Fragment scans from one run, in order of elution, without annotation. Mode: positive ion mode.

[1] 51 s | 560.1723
Major, above 25% of base peak: 122.095,202.052,220.062,381.111
Moderate, 5-25%: 197.093,203.051,301.156,382.115
Minor, below 5%: 433.112,494.069

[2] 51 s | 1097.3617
Major, above 25% of base peak: 202.050,381.113,560.174
Moderate, 5-25%: 197.099,204.047,220.063,382.111,561.177,562.174,739.238

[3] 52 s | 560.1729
Major, above 25% of base peak: 122.094,202.052,381.112
Moderate, 5-25%: 140.107,203.055,220.059,243.076,351.012,382.109,383.118

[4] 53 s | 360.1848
Major, above 25% of base peak: 83.087,163.073,180.070
Moderate, 5-25%: 84.051,84.089,241.934,272.052,290.061,333.986,338.029

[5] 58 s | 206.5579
Major, above 25% of base peak: 146.057,188.071
Moderate, 5-25%: 115.050,118.061,130.067,132.061,132.081,149.015,189.079,193.985

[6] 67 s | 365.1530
Major, above 25% of base peak: 222.080,237.030,239.008,250.116,256.963,303.076,307.138,339.212,340.222,363.204

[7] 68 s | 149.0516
Major, above 25% of base peak: 105.034,138.029
Moderate, 5-25%: 130.081,142.022,146.034

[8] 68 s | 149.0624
Major, above 25% of base peak: 149.060
Moderate, 5-25%: 105.033,132.005
Minor, below 5%: 91.052,96.988,97.993,121.964,122.015,130.007,138.030

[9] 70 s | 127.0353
Major, above 25% of base peak: 127.039
Moderate, 5-25%: 84.961
Minor, below 5%: 81.033,82.066,107.021,109.050,116.971

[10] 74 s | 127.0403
Major, above 25% of base peak: 127.039
Moderate, 5-25%: 79.017,84.961
Minor, below 5%: 85.961,102.971,120.979

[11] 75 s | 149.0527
Major, above 25% of base peak: 105.034
Moderate, 5-25%: 84.046,99.009,108.984,117.961,122.018,130.084,131.929,138.027,146.034

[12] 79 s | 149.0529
Major, above 25% of base peak: 105.032
Moderate, 5-25%: 78.043,91.049,97.010,106.035,122.020,132.059

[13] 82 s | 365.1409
Major, above 25% of base peak: 161.062,214.071,217.086,220.056,231.937,238.898,288.044,301.209,306.834,340.911

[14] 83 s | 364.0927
Major, above 25% of base peak: 125.057,152.870,165.079,205.023,221.033,226.121,295.091,311.970,315.011,364.092

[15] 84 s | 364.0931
Major, above 25% of base peak: 243.902,250.082,276.878,284.065,285.052,288.986,327.260,334.016,339.228,364.093

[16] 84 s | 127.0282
Major, above 25% of base peak: 84.960,102.973,120.980
Moderate, 5-25%: 85.962,86.953,101.949,102.957

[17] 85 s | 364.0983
Major, above 25% of base peak: 95.087,105.034,136.110,167.027,180.025,204.065,209.093,309.957,321.170,335.102

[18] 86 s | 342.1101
Major, above 25% of base peak: 134.060,163.077,198.021,342.112
Moderate, 5-25%: 105.035,136.069,145.097,162.068,199.033,236.024

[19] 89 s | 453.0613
Major, above 25% of base peak: 256.052,264.019,282.028,300.042,453.067
Moderate, 5-25%: 192.034,208.055,236.025,238.039,239.043

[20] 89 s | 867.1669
Major, above 25% of base peak: 264.019,282.028,453.062,471.071,660.112
Moderate, 5-25%: 246.006,300.036,454.062,472.079,661.120

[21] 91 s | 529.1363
Major, above 25% of base peak: 278.056,322.082
Moderate, 5-25%: 230.042,323.086
Minor, below 5%: 264.015,279.061,324.091

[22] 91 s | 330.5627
Major, above 25% of base peak: 149.059,162.055,208.062,282.028
Moderate, 5-25%: 190.050,238.037,256.050,264.019,283.028,300.037

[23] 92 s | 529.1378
Major, above 25% of base peak: 278.058,322.083
Moderate, 5-25%: 230.045,279.055,323.081,324.084

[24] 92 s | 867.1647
Major, above 25% of base peak: 264.017,282.028,453.062,454.063,471.073,660.113
Moderate, 5-25%: 246.009,283.032,472.078,661.119

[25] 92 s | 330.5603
Major, above 25% of base peak: 149.060,162.056,282.029
Moderate, 5-25%: 190.050,208.061,210.047,220.024,256.051,264.022,300.036

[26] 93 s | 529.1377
Major, above 25% of base peak: 278.056,322.083
Moderate, 5-25%: 230.044,282.029,322.038,323.086
Minor, below 5%: 206.023,220.030,261.029,279.061

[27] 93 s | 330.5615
Major, above 25% of base peak: 149.060,162.056,282.029
Moderate, 5-25%: 190.053,208.059,220.028,238.042,256.047,264.013,300.037

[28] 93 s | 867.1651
Major, above 25% of base peak: 282.028,453.059,471.072,660.117
Moderate, 5-25%: 264.018,283.036,454.060,472.068,661.116,662.131

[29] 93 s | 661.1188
Major, above 25% of base peak: 282.029,453.060,471.073
Moderate, 5-25%: 208.058,264.018,273.019,283.033,300.042,454.069,455.063

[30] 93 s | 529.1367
Major, above 25% of base peak: 278.056,322.084
Moderate, 5-25%: 230.040,323.087
Minor, below 5%: 261.027,279.064,320.067,324.078

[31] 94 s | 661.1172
Major, above 25% of base peak: 282.030,453.063,454.067,471.070
Moderate, 5-25%: 246.008,264.021,273.023,283.035,300.039,472.071

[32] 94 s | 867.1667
Major, above 25% of base peak: 282.028,453.061,454.060,471.073,660.115
Moderate, 5-25%: 246.011,264.022,300.043,472.073,661.149

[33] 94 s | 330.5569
Major, above 25% of base peak: 149.060,162.056,190.051,282.028
Moderate, 5-25%: 163.059,174.023,208.062,238.042,256.048,300.043

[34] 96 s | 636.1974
Major, above 25% of base peak: 337.104
Moderate, 5-25%: 322.085,338.106
Minor, below 5%: 337.041,340.109

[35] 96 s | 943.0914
Major, above 25% of base peak: 322.082
Moderate, 5-25%: 250.910,278.051,322.052,323.092,486.108,678.414,699.095,714.059,771.213

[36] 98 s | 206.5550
Major, above 25% of base peak: 162.055
Moderate, 5-25%: 144.043,163.060,190.050
Minor, below 5%: 105.034

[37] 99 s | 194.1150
Major, above 25% of base peak: 89.058,135.041,136.049,143.058,150.929,183.039,184.035
Moderate, 5-25%: 136.931,162.054

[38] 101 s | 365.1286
Major, above 25% of base peak: 159.092,199.021,208.033,223.091,242.973,273.841,288.878,324.054,339.218,363.175

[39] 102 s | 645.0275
Major, above 25% of base peak: 85.031,246.916,337.099,428.320,452.512,518.932,519.705,519.947,561.525,622.029

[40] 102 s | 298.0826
Major, above 25% of base peak: 198.021,298.084
Moderate, 5-25%: 134.059,156.014,165.069,181.196,215.014,247.993,265.101,282.034

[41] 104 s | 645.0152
Major, above 25% of base peak: 337.100,351.967,386.910,391.092,416.065,446.902,468.397,475.009,504.138,645.021

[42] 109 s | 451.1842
Major, above 25% of base peak: 451.183
Moderate, 5-25%: 256.077,261.099,291.132,292.157,317.126,319.144,333.154,407.050,409.024

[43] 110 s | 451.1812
Major, above 25% of base peak: 451.187
Moderate, 5-25%: 238.966,256.074,291.145,332.017,333.154,340.019,391.027,433.180,434.183

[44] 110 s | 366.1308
Major, above 25% of base peak: 105.030,136.061,180.987,185.041,320.176,334.096,345.895,346.094,358.266,364.287

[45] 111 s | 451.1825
Major, above 25% of base peak: 333.160,451.182
Moderate, 5-25%: 140.069,165.078,256.075,317.118,334.163,387.163,410.199,433.169

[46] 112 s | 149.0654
Major, above 25% of base peak: 105.033,149.061
Moderate, 5-25%: 87.078,106.036,139.010
Minor, below 5%: 119.014,122.017

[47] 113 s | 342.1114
Major, above 25% of base peak: 198.022,342.112
Moderate, 5-25%: 127.078,134.058,163.077,200.015,324.101
Minor, below 5%: 156.014,252.066,256.074

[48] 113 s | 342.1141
Major, above 25% of base peak: 163.075,198.022,342.111
Moderate, 5-25%: 105.034,108.044,127.085,134.061,145.100,199.026
Minor, below 5%: 150.054

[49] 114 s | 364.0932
Major, above 25% of base peak: 87.102,142.022,160.993,209.989,303.194,312.992,339.212,341.951,345.032,364.088

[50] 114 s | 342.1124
Major, above 25% of base peak: 163.077,198.024,342.112
Moderate, 5-25%: 105.032,134.060,135.063,162.069,199.025,200.023
Minor, below 5%: 145.097

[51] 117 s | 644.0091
Major, above 25% of base peak: 644.011
Moderate, 5-25%: 511.085,640.992,641.519,641.999
Minor, below 5%: 126.030,289.923,316.085,496.054,601.826

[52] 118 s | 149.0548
Major, above 25% of base peak: 105.033
Moderate, 5-25%: 91.049,106.038,128.034,144.955

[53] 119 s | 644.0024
Major, above 25% of base peak: 644.010
Moderate, 5-25%: 144.076,167.029,328.878,337.116,531.888,554.541,582.041,602.046,641.009

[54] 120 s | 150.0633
Major, above 25% of base peak: 88.016,89.058,105.032,131.889,132.003,132.103,138.062,140.033,150.061
Moderate, 5-25%: 132.169

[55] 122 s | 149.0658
Major, above 25% of base peak: 105.033,116.033
Moderate, 5-25%: 79.930,99.003,128.048

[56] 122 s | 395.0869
Major, above 25% of base peak: 180.059,239.075,395.084
Moderate, 5-25%: 109.063,149.017,162.107,195.082,337.097,377.222,377.324

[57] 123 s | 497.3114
Major, above 25% of base peak: 497.312
Moderate, 5-25%: 121.101,233.169,360.235,362.243,368.206,377.253,380.957,460.116,460.217

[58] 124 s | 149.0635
Major, above 25% of base peak: 149.060
Moderate, 5-25%: 98.020,105.035,112.027,126.027,132.004,133.015
Minor, below 5%: 84.958,130.086,137.024

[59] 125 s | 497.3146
Major, above 25% of base peak: 377.257,497.312
Moderate, 5-25%: 85.869,112.110,129.138,155.118,204.103,290.042,351.276,352.271

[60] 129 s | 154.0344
Major, above 25% of base peak: 85.065,105.035,118.920,128.051,132.044,136.935,137.965,140.046,146.060,152.107

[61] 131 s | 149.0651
Major, above 25% of base peak: 84.960,104.011,105.034,114.027,125.039,132.003,134.038,147.043
Moderate, 5-25%: 128.019,143.037

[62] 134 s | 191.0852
Major, above 25% of base peak: 146.060
Moderate, 5-25%: 85.099,123.980,128.050,130.081,149.076,167.048,167.975,174.051,182.219

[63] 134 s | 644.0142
Major, above 25% of base peak: 644.013
Moderate, 5-25%: 284.053,511.497,521.451,540.041,567.313,641.014
Minor, below 5%: 337.103,412.049,565.578

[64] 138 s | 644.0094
Major, above 25% of base peak: 644.012
Moderate, 5-25%: 225.984,341.153,453.089,473.060,506.957,531.125,547.230,602.022,641.016

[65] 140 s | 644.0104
Major, above 25% of base peak: 644.011
Moderate, 5-25%: 108.059,149.058,328.968,349.956,373.891,482.240,491.500,590.792,602.014

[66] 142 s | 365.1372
Major, above 25% of base peak: 365.140
Moderate, 5-25%: 173.134,197.010,210.053,237.029,308.147,314.089,324.686,330.887,363.171

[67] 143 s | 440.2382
Major, above 25% of base peak: 144.061,165.079,180.103,440.243
Moderate, 5-25%: 80.943,180.003,215.140,229.132,233.146,415.251

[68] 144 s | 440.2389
Major, above 25% of base peak: 180.103,233.152,440.241
Moderate, 5-25%: 88.076,123.043,144.064,165.080,181.106,323.164,402.025

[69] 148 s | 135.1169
Major, above 25% of base peak: 135.117
Moderate, 5-25%: 79.053,93.072,105.035,116.927

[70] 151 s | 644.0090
Major, above 25% of base peak: 644.014
Moderate, 5-25%: 89.107,160.994,337.107,365.140,418.952,482.932,494.032,534.963,555.167

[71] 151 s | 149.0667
Major, above 25% of base peak: 105.015,105.035,130.015,139.051
Moderate, 5-25%: 86.976

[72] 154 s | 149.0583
Major, above 25% of base peak: 105.033,149.060
Minor, below 5%: 83.051,88.077,99.001,106.037,123.038,137.975,144.984

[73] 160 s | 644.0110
Major, above 25% of base peak: 644.013
Moderate, 5-25%: 98.060,181.028,206.116,337.107,465.913,493.163,602.935,622.024,641.011

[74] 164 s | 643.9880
Major, above 25% of base peak: 267.943,298.156,337.111,588.179,641.003
Moderate, 5-25%: 205.078,334.036,423.092,427.053,641.489

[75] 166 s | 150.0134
Major, above 25% of base peak: 105.043,107.962,122.018,132.002,150.014
Moderate, 5-25%: 128.016

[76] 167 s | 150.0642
Major, above 25% of base peak: 77.038,92.015,92.969,105.032,105.048
Moderate, 5-25%: 123.045,136.991,139.006

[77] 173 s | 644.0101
Major, above 25% of base peak: 644.018
Moderate, 5-25%: 129.097,237.952,238.117,261.062,329.120,345.143,375.076,474.091,487.226

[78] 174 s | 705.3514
Major, above 25% of base peak: 323.094,439.193,644.008,705.344
Moderate, 5-25%: 201.057,263.067,291.066,324.103,422.157,645.002

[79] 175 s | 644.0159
Major, above 25% of base peak: 185.050,216.128,337.105,338.007,428.125,532.176,541.001,602.024,617.940,636.819

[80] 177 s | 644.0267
Major, above 25% of base peak: 180.108,293.129,342.949,345.087,360.146,470.101,494.804,501.949,564.500,641.012

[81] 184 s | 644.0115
Major, above 25% of base peak: 644.014
Moderate, 5-25%: 184.120,236.108,250.067,384.855,530.484,573.008,578.191,602.026,632.786

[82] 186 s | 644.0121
Major, above 25% of base peak: 644.014
Moderate, 5-25%: 187.086,242.083,245.940,263.138,293.127,380.820,466.957,504.176,634.121

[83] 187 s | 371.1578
Major, above 25% of base peak: 371.162
Moderate, 5-25%: 143.999,159.055,206.974,244.905,297.994,341.101,342.654,348.391,349.005

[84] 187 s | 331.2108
Major, above 25% of base peak: 149.059,331.207
Moderate, 5-25%: 95.049,150.062,329.196
Minor, below 5%: 227.124,267.914,301.264,322.155,329.165

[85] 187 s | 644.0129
Major, above 25% of base peak: 644.010
Moderate, 5-25%: 180.107,227.030,282.140,314.995,319.313,484.954,570.575,622.027,641.009

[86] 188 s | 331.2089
Major, above 25% of base peak: 149.059,331.210
Moderate, 5-25%: 105.031,150.063,329.193
Minor, below 5%: 107.052,137.102,223.048,294.239,320.122

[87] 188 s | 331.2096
Major, above 25% of base peak: 149.059,331.209
Minor, below 5%: 105.033,114.967,150.065,194.998,329.191

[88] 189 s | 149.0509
Major, above 25% of base peak: 105.033
Moderate, 5-25%: 85.045,98.059,118.022,129.031,130.002,132.895,138.066,147.049

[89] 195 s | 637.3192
Major, above 25% of base peak: 343.162,344.173,635.304
Moderate, 5-25%: 144.087,320.092,323.152,337.102,367.082,447.090,634.317

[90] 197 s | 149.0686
Major, above 25% of base peak: 105.035,105.068,128.021
Moderate, 5-25%: 106.974,132.005

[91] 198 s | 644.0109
Major, above 25% of base peak: 644.016
Moderate, 5-25%: 162.042,337.115,340.681,419.783,429.499,430.114,481.776,622.044,641.272

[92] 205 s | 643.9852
Major, above 25% of base peak: 84.079,257.126,405.664,416.075,488.689,540.244,622.038,640.344,640.997,641.493

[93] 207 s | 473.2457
Major, above 25% of base peak: 180.102,303.170,347.162,470.259
Moderate, 5-25%: 124.075,144.099,181.102,285.158,348.174,473.252

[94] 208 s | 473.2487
Major, above 25% of base peak: 180.102,347.159
Moderate, 5-25%: 120.079,124.075,303.171,335.170,346.179,348.115,471.295,473.254

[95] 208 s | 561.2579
Major, above 25% of base peak: 435.169
Moderate, 5-25%: 156.011,180.105,202.130,244.121,246.136,260.136,374.119,417.157,436.167

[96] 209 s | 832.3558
Major, above 25% of base peak: 180.102,303.172,528.182
Moderate, 5-25%: 124.083,138.090,181.104,305.187,530.200,532.196,832.365

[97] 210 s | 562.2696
Major, above 25% of base peak: 180.101,435.172,562.268
Moderate, 5-25%: 156.010,202.133,217.103,261.147,305.184,417.157,560.262

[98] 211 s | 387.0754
Major, above 25% of base peak: 139.034,151.980,212.976,232.138,285.926,325.021,385.030,385.176,387.080
Moderate, 5-25%: 276.104

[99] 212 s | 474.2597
Major, above 25% of base peak: 180.101,305.185,474.260
Minor, below 5%: 181.104,262.132,303.161,369.062,388.074,471.329

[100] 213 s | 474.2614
Major, above 25% of base peak: 180.102,474.255
Moderate, 5-25%: 83.085,126.093,181.104,182.107,305.188,306.180,427.039,472.242

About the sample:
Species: Homo sapiens
Acquired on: impact
Preparation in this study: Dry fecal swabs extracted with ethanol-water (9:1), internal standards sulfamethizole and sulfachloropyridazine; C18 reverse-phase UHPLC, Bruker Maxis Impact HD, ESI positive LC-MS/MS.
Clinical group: healthy
Extract: ethanol-water (9:1)
Material: feces
Method: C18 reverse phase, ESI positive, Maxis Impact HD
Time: day 24
Data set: Malawi Legume Study
